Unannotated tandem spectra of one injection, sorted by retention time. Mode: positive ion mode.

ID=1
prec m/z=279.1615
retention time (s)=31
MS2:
109.8709 22
134.1021 22
134.1105 24
137.1339 21
144.9981 24
195.8211 35
220.9715 100
253.0857 22
274.0048 30

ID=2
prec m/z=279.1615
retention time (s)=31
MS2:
69.0481 3
123.8426 7
146.1157 1
149.0820 35
177.1620 2
201.1981 2
205.1313 100
207.1093 4
221.0896 23
243.2420 3
261.2116 29

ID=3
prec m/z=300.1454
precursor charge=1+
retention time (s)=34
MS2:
106.0674 8
126.1707 8
150.0105 7
156.1747 18
168.1857 13
179.1557 12
200.2487 15
220.1278 22
225.1224 8
227.2739 2
242.1874 30
243.2967 4
254.3068 3
256.0432 7
257.0869 20
257.8716 4
263.2943 11
268.2720 100
269.1144 11
282.2555 83
283.3131 76

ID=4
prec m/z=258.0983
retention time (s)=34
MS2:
92.0279 1
109.8838 1
114.8479 1
122.0203 1
136.9171 1
164.8946 1
169.8371 1
222.8114 1
258.0968 100

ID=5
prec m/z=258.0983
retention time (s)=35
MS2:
141.0990 3
195.1767 4
240.2629 100
241.2852 28

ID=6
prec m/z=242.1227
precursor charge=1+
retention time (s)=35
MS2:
81.0208 18
170.1826 3
198.0887 9
200.1221 2
206.2481 27
207.1629 21
223.2361 7
224.1814 100
225.2835 93
227.1671 29

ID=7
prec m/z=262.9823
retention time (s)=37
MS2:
97.0848 24
105.0254 100
119.1248 7
123.0912 3
128.9525 3
133.0542 22
137.1367 20
151.0175 26
174.1812 7
180.9645 31
200.0704 15
203.1575 32
205.1863 17
207.1850 12
216.9321 20
220.1541 27
244.1532 34
245.2412 34

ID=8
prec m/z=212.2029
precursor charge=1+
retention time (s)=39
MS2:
116.0733 30
137.1801 6
138.0389 11
140.1109 36
153.1456 85
177.1063 15
178.2208 51
194.2220 61
195.2231 100

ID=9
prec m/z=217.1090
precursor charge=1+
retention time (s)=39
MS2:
111.0659 9
114.1436 10
129.0062 9
137.0814 6
155.1422 100
158.0946 24
175.8690 3
180.9684 2
199.2292 85
200.0229 9

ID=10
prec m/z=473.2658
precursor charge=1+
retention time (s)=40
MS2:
209.1352 12
211.1874 45
237.2532 24
269.1542 5
317.2386 28
330.1539 40
331.0394 8
339.8749 17
343.2331 8
361.3034 37
370.9016 19
388.1183 11
388.9343 47
390.9822 29
399.1731 26
411.2360 14
412.7675 6
414.9697 89
428.7097 73
455.3400 100

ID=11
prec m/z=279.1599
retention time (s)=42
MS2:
128.9702 33
138.1712 37
167.1272 37
168.1550 32
171.8174 33
220.9715 100
246.3077 42
271.2227 41

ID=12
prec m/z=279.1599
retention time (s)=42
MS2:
107.0967 4
121.1440 11
128.9299 3
141.1664 17
149.0770 59
153.1815 12
161.1325 4
163.1114 5
167.0080 12
175.1842 2
179.0944 1
187.1026 11
195.2295 5
197.0619 2
199.0898 4
201.2388 9
203.9717 19
204.9839 100
218.9494 9
220.1708 10
221.1931 22
233.2892 16
235.1491 3
236.8440 18
252.1977 9
261.2843 30

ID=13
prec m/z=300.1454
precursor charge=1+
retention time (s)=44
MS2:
83.0651 9
106.0911 9
109.0393 33
199.1615 16
214.9966 18
218.1047 12
223.2320 15
229.0344 13
240.1430 39
241.1102 33
255.9490 13
258.9597 26
266.1522 7
269.0328 35
281.2493 19
283.2191 100

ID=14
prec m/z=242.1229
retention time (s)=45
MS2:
80.9524 4
100.0990 24
140.1320 19
155.1585 5
164.0066 8
171.2160 10
180.0057 13
200.9466 3
207.1132 7
218.8432 8
224.0519 69
225.1499 100

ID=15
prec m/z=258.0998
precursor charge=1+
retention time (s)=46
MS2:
108.0056 1
108.9618 1
126.0150 1
141.9806 1
150.9888 1
163.8272 1
195.7877 1
205.1438 1
225.0785 1
258.0970 100

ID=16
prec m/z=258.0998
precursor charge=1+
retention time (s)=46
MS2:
167.1434 6
182.1576 39
214.1860 16
223.0434 100
240.1980 4

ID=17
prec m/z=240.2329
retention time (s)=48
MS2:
103.0161 2
120.9323 2
134.8447 3
177.9730 3
181.1709 4
240.2328 100

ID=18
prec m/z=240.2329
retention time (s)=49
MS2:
85.1209 5
89.1232 23
91.0004 9
120.0648 4
123.0885 4
134.1148 21
143.0739 6
150.1782 9
151.1886 26
178.1786 8
181.2089 100
195.1643 21
199.1129 3
207.2547 34
212.0977 6
222.1482 22
223.9486 20

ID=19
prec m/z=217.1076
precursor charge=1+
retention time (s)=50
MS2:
111.0807 3
129.0546 37
129.8357 2
155.0694 99
158.1245 18
173.1250 55
176.0192 7
181.0981 8
189.2174 6
199.1730 100

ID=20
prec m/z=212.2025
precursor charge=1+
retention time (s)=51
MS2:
86.1196 100
109.9791 1
113.0752 3
138.1684 34
141.0837 8
155.1858 10
179.2061 34
194.1604 58
195.1966 69

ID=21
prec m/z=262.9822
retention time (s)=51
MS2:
105.0275 100
122.1393 13
135.1695 25
175.1289 9
180.9987 26
189.1688 10
217.2403 7
221.0005 12
234.8275 26
245.2394 87

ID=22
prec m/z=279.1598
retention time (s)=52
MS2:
95.0727 5
109.0802 14
128.9670 2
130.9392 1
145.0555 16
149.0833 23
151.1483 3
167.0293 12
175.0715 7
177.0962 6
183.0546 1
205.0493 100
210.9163 5
218.9442 2
219.9938 7
220.9391 9
236.2788 12
237.2424 4
243.2567 40
261.2532 57

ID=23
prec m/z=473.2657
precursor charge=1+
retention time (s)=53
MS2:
183.2223 28
192.9549 44
223.1477 3
251.0251 10
255.2948 22
281.0496 15
297.1578 21
313.3628 54
318.9859 14
321.1790 64
345.1121 10
368.2842 34
370.1316 33
388.0163 57
390.1857 54
390.9450 100
405.3689 82
408.7589 12
413.1989 42
415.0269 94
415.8307 34
428.7756 41
435.3044 57
455.2614 55
456.5128 31

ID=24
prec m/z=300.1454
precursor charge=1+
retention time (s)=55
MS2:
110.1362 3
111.0313 2
138.1333 5
179.1677 9
198.2409 6
212.2223 3
214.9940 3
227.2549 5
240.1256 27
241.1360 6
256.7396 5
259.0556 3
264.2892 8
265.2658 11
268.3324 18
282.3349 31
283.2366 100

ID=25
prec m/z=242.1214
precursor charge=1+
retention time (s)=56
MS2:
81.0041 9
137.1463 2
159.0805 4
164.0183 13
165.0789 18
171.1064 30
182.0052 12
198.8823 7
200.1408 36
200.9558 2
224.1588 25
225.1263 100

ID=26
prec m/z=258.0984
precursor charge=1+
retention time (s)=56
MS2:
142.1446 1
164.0245 1
181.1903 1
258.0971 100

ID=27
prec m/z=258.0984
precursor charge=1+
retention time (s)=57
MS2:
58.0027 6
142.0372 20
198.1804 19
216.8180 4
240.1734 100
241.2233 66

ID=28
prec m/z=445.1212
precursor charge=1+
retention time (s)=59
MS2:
211.1801 1
221.2811 1
262.9637 1
268.9774 3
287.2342 2
312.3268 2
338.2174 2
340.8438 5
341.8348 2
357.1878 3
359.8957 4
361.8802 2
363.1334 19
371.3169 5
372.9632 1
383.3321 2
385.1605 5
387.4124 1
410.4639 1
423.3745 3
426.6562 5
427.2661 12
428.9859 100
436.8060 7

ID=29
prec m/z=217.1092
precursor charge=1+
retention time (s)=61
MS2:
83.0945 3
85.1177 3
95.0838 9
99.1198 1
104.8590 5
111.0007 4
129.1270 11
134.9966 4
155.1322 85
157.9290 43
173.1321 44
176.0378 6
199.1632 100

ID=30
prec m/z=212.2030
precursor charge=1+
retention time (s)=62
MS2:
127.0945 24
131.1612 19
136.1786 45
137.0192 8
152.0758 100
153.1931 47
154.1951 45
176.2239 18
178.0714 8
194.1509 20

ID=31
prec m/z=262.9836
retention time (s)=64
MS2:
80.9327 2
104.9987 77
127.1309 13
151.1972 6
175.0976 11
180.9135 4
203.1773 46
206.1977 8
221.1350 4
245.1863 100

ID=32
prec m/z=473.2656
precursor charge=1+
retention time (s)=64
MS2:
123.0016 19
211.0785 16
273.1960 38
327.2535 7
355.3336 19
357.3415 11
390.9982 21
392.0366 21
399.4273 9
415.2604 100
415.9316 7
426.7901 2
455.3492 23
456.8083 57

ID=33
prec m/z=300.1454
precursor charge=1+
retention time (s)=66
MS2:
71.0796 7
96.9347 1
100.1033 12
106.1232 2
110.9448 5
239.1293 11
240.9437 9
256.0781 4
259.0555 5
265.1064 11
272.3088 3
283.2780 100
284.1627 6

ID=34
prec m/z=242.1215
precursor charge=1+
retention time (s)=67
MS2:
137.1791 8
153.1454 48
171.1691 9
182.1547 3
200.9937 13
206.1976 22
210.0363 7
214.1235 19
225.2572 100
227.0903 9

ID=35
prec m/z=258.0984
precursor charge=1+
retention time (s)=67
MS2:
132.1575 1
160.8361 1
161.1384 1
170.9784 1
176.9181 1
202.7912 1
258.0970 100

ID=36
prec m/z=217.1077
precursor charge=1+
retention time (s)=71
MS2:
111.0688 16
129.0944 9
135.1545 3
155.0535 100
158.1173 14
173.0846 71
175.8556 15
199.1195 91

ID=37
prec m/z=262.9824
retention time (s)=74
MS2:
91.0177 12
105.0636 100
132.1417 86
133.1227 8
164.8219 11
183.1877 4
203.0146 18
244.1147 28
245.2911 80

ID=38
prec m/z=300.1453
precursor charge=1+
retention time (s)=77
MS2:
106.1101 6
137.0751 12
180.0034 21
187.1357 14
210.0878 7
214.0865 11
214.8671 11
226.1150 4
242.9290 23
268.2860 100
271.3116 12
283.2501 76

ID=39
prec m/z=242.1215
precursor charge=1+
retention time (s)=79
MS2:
87.8843 13
98.0156 15
136.1217 5
164.1043 60
172.9647 48
182.1910 28
207.1755 70
224.2226 94
225.0814 100
227.2692 55

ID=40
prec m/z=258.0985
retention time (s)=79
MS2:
158.0051 1
185.9951 1
218.1568 1
226.8686 1
230.0168 1
258.0969 100

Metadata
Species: Homo sapiens
Instrument: LTQ Orbitrap Velos
Run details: strain: HEK293T; material: cells; treatment: viral protein N plasmid; time: 48 h
Dataset: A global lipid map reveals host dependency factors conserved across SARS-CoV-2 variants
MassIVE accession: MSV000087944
